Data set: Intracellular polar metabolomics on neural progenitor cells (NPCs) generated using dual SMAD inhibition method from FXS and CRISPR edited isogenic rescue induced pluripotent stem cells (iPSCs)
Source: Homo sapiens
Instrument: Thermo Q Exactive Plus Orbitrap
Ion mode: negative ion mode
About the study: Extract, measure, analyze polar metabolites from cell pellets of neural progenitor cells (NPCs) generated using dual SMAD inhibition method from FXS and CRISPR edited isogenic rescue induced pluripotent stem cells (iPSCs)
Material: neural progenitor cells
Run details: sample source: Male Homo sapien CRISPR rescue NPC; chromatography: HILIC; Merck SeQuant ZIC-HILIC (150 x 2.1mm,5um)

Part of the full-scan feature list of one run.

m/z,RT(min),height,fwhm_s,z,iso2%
94.040,2.05,1.2e5,6,-,-
189.041,2.05,1.2e5,9,-,-
207.138,2.05,1.1e5,14,-,-
240.100,2.05,9.2e4,3,-,-
234.099,2.05,9.2e4,4,-,-
227.068,2.05,8.4e4,4,-,-
246.099,2.05,8.4e4,7,-,-
278.116,2.05,8.3e4,7,-,-
235.073,2.05,8.3e4,3,-,-
238.085,2.05,7.0e4,4,-,-
258.100,2.05,6.9e4,7,-,-
227.093,2.05,6.8e4,6,-,-
136.998,2.05,6.8e4,6,-,-
259.095,2.05,6.7e4,6,-,-
281.116,2.05,6.5e4,3,-,-
254.116,2.05,6.4e4,4,-,-
331.264,2.05,6.3e4,26,-,-
506.326,2.05,1.7e5,13,1,-
522.284,2.05,9.6e4,10,1,-
524.300,2.05,8.5e4,11,1,-
253.145,2.07,5.0e5,9,1,-
156.056,2.07,3.1e5,26,-,-
504.311,2.07,1.9e5,10,1,-
188.111,2.07,1.7e5,7,-,-
134.894,2.07,1.6e5,27,-,-
217.073,2.07,1.0e5,19,-,-
179.034,2.07,6.9e4,7,-,-
236.078,2.08,1.5e5,9,-,-
532.333,2.08,1.4e5,11,-,-
417.156,2.08,1.1e5,11,1,-
763.562,2.10,2.7e5,20,1,-
616.472,2.10,2.2e5,19,1,-
365.139,2.10,8.2e4,13,-,-
273.135,2.10,8.2e4,13,-,-
165.040,2.12,3.8e5,10,-,-
476.279,2.12,1.6e5,10,1,-
213.149,2.12,1.4e5,9,-,-
127.039,2.12,1.0e5,34,-,-
193.086,2.12,9.1e4,6,-,-
139.003,2.12,8.9e4,24,-,-
767.542,2.12,8.7e4,17,-,-
498.263,2.12,8.2e4,11,1,-
154.086,2.12,6.3e4,10,-,-
113.060,2.12,6.2e4,14,-,-
480.311,2.13,1.1e5,11,1,-
221.081,2.15,3.6e5,7,1,-
155.107,2.15,2.4e5,10,-,-
805.445,2.15,2.1e5,11,1,-
849.472,2.15,1.7e5,11,1,-
893.498,2.15,1.4e5,10,1,-
221.094,2.15,1.4e5,9,-,-
435.252,2.15,1.3e5,13,-,-
155.070,2.15,9.1e4,19,-,-
130.929,2.15,8.9e4,34,-,-
937.524,2.15,8.5e4,9,-,-
227.128,2.15,7.1e4,11,-,-
582.342,2.15,2.5e5,10,1,-
223.110,2.15,1.5e5,9,-,-
450.263,2.17,4.9e5,11,1,-
177.091,2.17,3.4e5,10,-,-
761.419,2.17,2.4e5,11,1,-
717.393,2.17,2.0e5,11,1,-
556.326,2.17,3.6e5,9,1,-
409.236,2.19,1.7e5,11,1,-
199.133,2.19,1.0e5,14,-,-
187.097,2.19,6.8e4,7,-,-
673.366,2.20,2.6e5,10,1,10
677.397,2.20,1.0e5,11,1,-
424.247,2.20,7.0e4,11,-,-
629.340,2.22,1.3e5,13,1,-
163.075,2.22,1.1e5,19,-,-
119.049,2.22,7.6e4,6,-,-
554.309,2.22,6.8e4,10,1,-
133.013,2.24,4.6e5,19,-,-
150.055,2.24,6.9e4,10,-,-
199.115,2.26,2.9e5,10,-,-
79.956,2.26,1.3e5,39,-,-
482.255,2.26,1.0e5,14,2,-
242.176,2.27,4.8e5,7,1,-
391.286,2.29,7.5e4,10,1,-
203.001,2.31,1.4e5,9,-,-
152.001,2.31,1.2e5,20,-,-
100.998,2.31,9.1e4,6,-,-
115.014,2.31,8.6e4,7,-,-
152.034,2.31,8.1e4,11,-,-
94.040,2.31,7.4e4,14,-,-
720.898,2.34,2.0e5,9,2,-
135.011,2.34,1.4e5,19,-,-
166.017,2.34,1.3e5,26,-,-
111.044,2.34,8.9e4,30,-,-
229.108,2.34,8.8e4,7,-,-
122.975,2.34,8.5e4,10,-,-
179.034,2.34,7.7e4,11,-,-
114.935,2.34,7.3e4,10,-,-
92.032,2.34,6.7e4,7,-,-
415.140,2.34,1.1e5,10,1,-
514.285,2.34,7.6e4,13,1,-
207.012,2.36,1.9e5,9,-,-
199.073,2.36,1.2e5,19,-,-
208.934,2.36,1.2e5,11,-,-
145.086,2.36,1.1e5,7,-,-
117.045,2.36,1.0e5,10,-,-
108.032,2.36,9.6e4,7,-,-
122.054,2.36,8.4e4,11,-,-
180.077,2.36,8.3e4,9,-,-
149.071,2.36,7.9e4,6,-,-
218.068,2.36,7.4e4,9,-,-
187.073,2.36,7.3e4,9,-,-
220.083,2.36,7.0e4,9,-,-
139.006,2.36,6.9e4,11,-,-
241.108,2.36,6.8e4,17,-,-
116.927,2.38,3.8e5,16,-,-
194.905,2.38,2.4e5,14,-,-
215.093,2.38,1.8e5,13,-,-
110.974,2.38,9.4e4,13,-,-
301.121,2.38,9.1e4,9,-,-
212.057,2.38,8.6e4,11,-,-
121.059,2.38,8.3e4,10,-,-
195.066,2.38,7.9e4,6,-,-
96.983,2.38,7.7e4,19,-,-
207.088,2.38,7.6e4,6,-,-
135.038,2.38,7.6e4,13,-,-
138.055,2.38,6.9e4,13,-,-
190.061,2.38,6.2e4,10,-,-
285.126,2.39,1.1e5,5,1,-
447.130,2.39,7.8e4,9,1,-
171.102,2.41,2.7e5,16,-,-
149.060,2.41,1.5e5,13,-,-
185.111,2.41,1.1e5,31,-,-
154.086,2.41,1.1e5,9,-,-
139.039,2.41,1.1e5,19,-,-
130.050,2.41,1.0e5,34,-,-
556.234,2.41,3.9e5,5,1,-
118.916,2.43,1.2e5,6,-,-
163.039,2.43,1.2e5,11,-,-
116.919,2.43,1.2e5,7,-,-
157.086,2.43,1.2e5,60,-,-
187.097,2.43,1.1e5,7,-,-
136.039,2.43,8.1e4,23,-,-
309.102,2.43,6.8e4,4,-,-
168.049,2.43,6.6e4,9,-,-
524.207,2.44,1.2e5,6,1,-
76.003,2.45,3.6e5,13,-,-
162.900,2.45,1.8e5,6,-,-
118.899,2.48,3.7e5,6,-,-
326.795,2.48,3.2e5,7,-,-
324.798,2.48,3.0e5,9,-,-
322.801,2.48,2.3e5,7,-,-
118.944,2.48,1.8e5,11,-,-
122.071,2.48,1.6e5,39,-,-
283.119,2.48,1.3e5,11,-,-
328.792,2.48,1.1e5,9,-,-
141.066,2.48,1.1e5,16,-,-
172.051,2.48,8.8e4,9,-,-
226.891,2.50,6.2e5,13,-,-
118.898,2.50,4.9e5,10,-,-
191.093,2.50,3.0e5,23,-,-
140.045,2.50,2.5e5,17,-,-
155.035,2.50,2.3e5,9,-,-
242.104,2.50,2.2e5,4,-,-
224.094,2.50,2.0e5,5,-,-
94.924,2.50,1.9e5,9,-,-
251.105,2.50,1.7e5,3,-,-
197.082,2.50,1.7e5,17,-,-
334.862,2.50,1.6e5,9,-,-
213.077,2.50,1.5e5,41,-,-
115.029,2.50,1.4e5,7,-,-
177.041,2.50,1.4e5,6,-,-
147.055,2.50,1.4e5,9,-,-
108.901,2.50,1.3e5,9,-,-
201.089,2.50,1.3e5,27,-,-
180.077,2.50,1.2e5,37,-,-
158.054,2.50,1.2e5,21,-,-
182.046,2.50,1.1e5,6,-,-
246.099,2.50,1.1e5,7,-,-
96.968,2.50,1.1e5,7,-,-
153.041,2.50,1.1e5,9,-,-
153.066,2.50,1.0e5,6,-,-
190.061,2.50,1.0e5,6,-,-
168.040,2.50,1.0e5,19,-,-
137.071,2.50,9.9e4,14,-,-
135.038,2.50,9.8e4,6,-,-
136.998,2.50,9.7e4,23,-,-
338.856,2.50,9.6e4,7,-,-
231.088,2.50,8.7e4,4,-,-
244.120,2.50,8.2e4,7,-,-
234.099,2.50,8.0e4,6,-,-
256.084,2.50,7.9e4,4,-,-
226.084,2.50,7.5e4,4,-,-
189.041,2.50,7.5e4,6,-,-
92.927,2.53,2.5e5,10,-,-
336.859,2.53,2.0e5,9,-,-
172.990,2.53,1.9e5,13,-,-
118.861,2.53,1.5e5,11,-,-
110.898,2.53,8.6e4,7,-,-
97.028,2.55,4.7e5,136,-,-
95.060,2.55,7.0e4,7,-,-
299.114,2.55,6.6e4,9,-,-
120.906,2.57,1.2e5,10,-,-
116.897,2.57,1.0e5,10,-,-
196.010,2.57,8.6e4,7,-,-
164.071,2.57,7.8e4,7,-,-
149.000,2.60,2.6e5,10,-,-
80.915,2.60,1.6e5,10,-,-
178.072,2.60,9.3e4,20,-,-
149.082,2.60,8.1e4,6,-,-
168.049,2.60,7.3e4,40,-,-
116.866,2.60,6.7e4,7,-,-
182.046,2.62,1.3e5,33,-,-
78.917,2.62,1.3e5,11,-,-
115.029,2.62,9.9e4,30,-,-
93.044,2.62,9.7e4,9,-,-
240.100,2.62,8.2e4,6,-,-
207.088,2.62,6.8e4,6,-,-
171.011,2.65,5.1e5,14,-,-
140.950,2.65,2.8e5,14,-,-
142.947,2.65,1.9e5,14,-,-
79.956,2.65,1.0e5,7,-,-
104.974,2.65,8.1e4,7,-,-
187.097,2.65,7.5e4,9,-,-
79.029,2.67,1.6e5,9,-,-
146.046,2.67,9.7e4,7,-,-
220.083,2.67,8.5e4,3,-,-
111.044,2.67,8.3e4,6,-,-
846.586,2.67,8.0e4,16,-,-
119.043,2.67,7.9e4,10,-,-
154.959,2.67,7.2e4,14,-,-
162.041,2.69,1.6e5,184,-,-
169.097,2.74,3.7e5,139,-,-
74.989,2.74,1.7e5,19,-,-
144.066,2.74,1.0e5,40,-,-
93.000,2.74,7.7e4,12,-,-
130.929,2.74,7.2e4,14,-,-
266.151,2.74,6.9e4,122,-,-
220.101,2.76,8.4e4,23,-,-
140.071,2.76,7.3e4,7,-,-
156.066,2.76,6.1e4,20,-,-
115.014,2.79,9.1e4,6,-,-
158.054,2.79,8.7e4,23,-,-
100.998,2.79,8.2e4,7,-,-
123.030,2.79,7.4e4,7,-,-
167.045,2.79,6.7e4,6,-,-
150.041,2.81,1.1e5,37,-,-
152.034,2.81,9.7e4,43,-,-
215.068,2.81,7.5e4,9,-,-
111.044,2.84,7.6e4,19,-,-
138.055,2.84,7.3e4,24,-,-
164.034,2.84,6.9e4,17,-,-
112.984,2.86,6.0e5,241,-,-
129.037,2.86,1.1e5,86,-,-
313.165,2.86,7.3e4,102,-,-
154.050,2.86,7.2e4,13,-,-
139.006,2.88,1.7e5,157,-,-
209.045,2.88,1.5e5,32,-,-
147.055,2.88,1.1e5,39,-,-
105.018,2.88,1.0e5,139,-,-
218.104,2.88,8.7e4,19,-,-
103.002,2.88,6.9e4,10,-,-
140.071,2.88,6.5e4,10,-,-
339.200,2.91,4.2e5,153,-,-
98.948,2.91,3.0e5,7,-,-
312.172,2.91,2.0e5,154,-,-
141.029,2.91,7.2e4,7,-,-
170.081,2.91,7.1e4,26,-,-
167.034,2.91,6.7e4,9,-,-
101.059,2.93,4.9e5,40,-,-
137.071,2.93,1.0e5,68,-,-
106.044,2.93,8.8e4,10,-,-
189.041,2.93,8.5e4,27,-,-
155.045,2.93,7.8e4,22,-,-
107.060,2.93,7.4e4,6,-,-
112.003,2.93,6.3e4,10,-,-
151.070,2.93,6.1e4,10,-,-
149.071,2.93,6.1e4,23,-,-
76.003,2.96,3.3e5,42,-,-
149.000,2.96,1.5e5,16,-,-
137.046,2.96,1.1e5,13,-,-
115.014,2.96,1.1e5,12,-,-
217.072,2.96,9.7e4,39,-,-
132.048,2.96,9.6e4,16,-,-
123.066,2.96,9.5e4,12,-,-
126.030,2.96,8.9e4,10,-,-
106.036,2.96,8.4e4,19,-,-
121.059,2.96,8.2e4,9,-,-
131.043,2.96,8.2e4,16,-,-
144.019,2.96,7.8e4,22,-,-
174.041,2.96,7.6e4,10,-,-
135.038,2.96,7.6e4,17,-,-
122.054,2.96,7.3e4,10,-,-
186.041,2.96,6.8e4,13,-,-
175.025,2.96,6.3e4,12,-,-
97.065,2.98,9.9e4,17,-,-
187.097,2.98,7.9e4,16,-,-
93.033,3.00,6.0e5,184,-,-
136.039,3.00,1.0e5,185,-,-
146.046,3.00,6.9e4,10,-,-
73.016,3.00,6.4e4,13,-,-
190.054,3.03,6.0e5,29,-,-
79.956,3.05,1.9e5,45,-,-
136.998,3.05,1.2e5,184,-,-
127.003,3.10,6.4e4,6,-,-
139.039,3.12,1.1e5,45,-,-
154.086,3.12,8.7e4,26,-,-
122.054,3.12,6.9e4,7,-,-
298.156,3.15,9.9e4,104,-,-
139.974,3.15,7.7e4,19,-,-
132.867,3.15,6.8e4,29,-,-
94.003,3.17,3.2e5,11,-,-
174.022,3.17,2.9e5,86,-,-
128.926,3.17,2.0e5,7,-,-
104.024,3.17,1.6e5,24,-,-
137.046,3.17,1.5e5,24,-,-
126.018,3.17,1.5e5,85,-,-
72.992,3.17,1.4e5,75,-,-
123.901,3.17,1.3e5,95,-,-
100.003,3.17,1.2e5,53,-,-
141.066,3.17,1.2e5,78,-,-
123.030,3.17,1.2e5,23,-,-
121.059,3.17,1.1e5,9,-,-
189.041,3.17,1.0e5,11,-,-
154.983,3.17,1.0e5,17,-,-
125.071,3.17,1.0e5,11,-,-
121.003,3.17,9.8e4,53,-,-
207.088,3.17,8.6e4,9,-,-
136.990,3.17,8.5e4,19,-,-
124.014,3.17,7.9e4,11,-,-
114.934,3.17,7.9e4,9,-,-
149.082,3.17,7.9e4,6,-,-
162.959,3.17,7.4e4,11,-,-
204.052,3.17,7.2e4,7,-,-
165.018,3.17,7.1e4,14,-,-
268.095,3.17,6.8e4,6,-,-
167.045,3.17,6.7e4,7,-,-
109.003,3.20,6.1e5,175,-,-
83.948,3.20,1.7e5,13,-,-
117.927,3.20,1.2e5,104,-,-
143.070,3.20,1.2e5,50,-,-
172.051,3.20,1.0e5,11,-,-
164.071,3.20,7.7e4,11,-,-
187.097,3.20,7.5e4,7,-,-
157.013,3.20,7.2e4,19,-,-
265.148,3.22,3.7e5,152,-,-
286.912,3.22,1.9e5,75,-,-
128.927,3.22,1.8e5,7,-,-
238.127,3.22,1.5e5,155,1,-
170.081,3.22,1.2e5,16,-,-
85.945,3.22,1.1e5,14,-,-
288.909,3.22,7.8e4,83,-,-
126.940,3.24,2.0e5,13,-,-
128.939,3.24,1.7e5,7,-,-
97.003,3.24,1.4e5,24,-,-
153.066,3.24,9.7e4,33,-,-
126.889,3.24,8.9e4,10,-,-
111.044,3.24,8.1e4,6,-,-
181.051,3.24,6.2e4,6,-,-
120.065,3.27,4.8e5,136,-,-
297.153,3.27,4.4e5,154,-,-
228.052,3.27,7.3e4,4,-,-
311.902,3.27,7.2e4,9,-,-
140.071,3.27,6.5e4,6,-,-
126.939,3.29,3.9e5,13,-,-
126.941,3.29,1.4e5,7,-,-
174.961,3.29,9.6e4,66,-,-
357.062,3.29,6.3e4,33,1,-
114.934,3.29,6.3e4,14,-,-
138.019,3.32,1.4e5,164,-,-
340.203,3.32,9.3e4,116,-,-
139.974,3.32,9.2e4,14,-,-
164.034,3.32,7.9e4,7,-,-
176.038,3.34,1.9e5,19,-,-
127.002,3.34,7.3e4,20,-,-
158.081,3.34,6.3e4,6,-,-
238.108,3.36,1.8e5,106,1,-
124.990,3.36,1.6e5,11,-,-
146.046,3.36,1.1e5,20,-,-
190.061,3.36,8.1e4,22,-,-
106.048,3.36,7.3e4,9,-,-
177.041,3.39,1.7e5,30,-,-
187.073,3.39,9.2e4,40,-,-
186.041,3.39,9.2e4,22,-,-
122.054,3.39,8.9e4,13,-,-
111.044,3.39,8.7e4,30,-,-
207.088,3.39,8.4e4,9,-,-
106.036,3.39,8.2e4,22,-,-
189.089,3.39,8.1e4,7,-,-
144.019,3.39,8.1e4,22,-,-
199.081,3.39,7.9e4,6,-,-
187.098,3.39,7.7e4,14,-,-
219.088,3.39,7.7e4,17,-,-
181.051,3.39,7.5e4,16,-,-
187.081,3.39,7.5e4,10,-,-
206.068,3.39,6.7e4,9,-,-
174.041,3.39,6.7e4,20,-,-
188.082,3.39,6.6e4,7,-,-
195.067,3.39,6.6e4,17,-,-
161.035,3.39,6.5e4,9,-,-
215.057,3.39,6.5e4,20,-,-
204.052,3.39,6.1e4,14,-,-
183.066,3.41,3.9e5,17,-,-
158.046,3.41,3.8e5,27,-,-
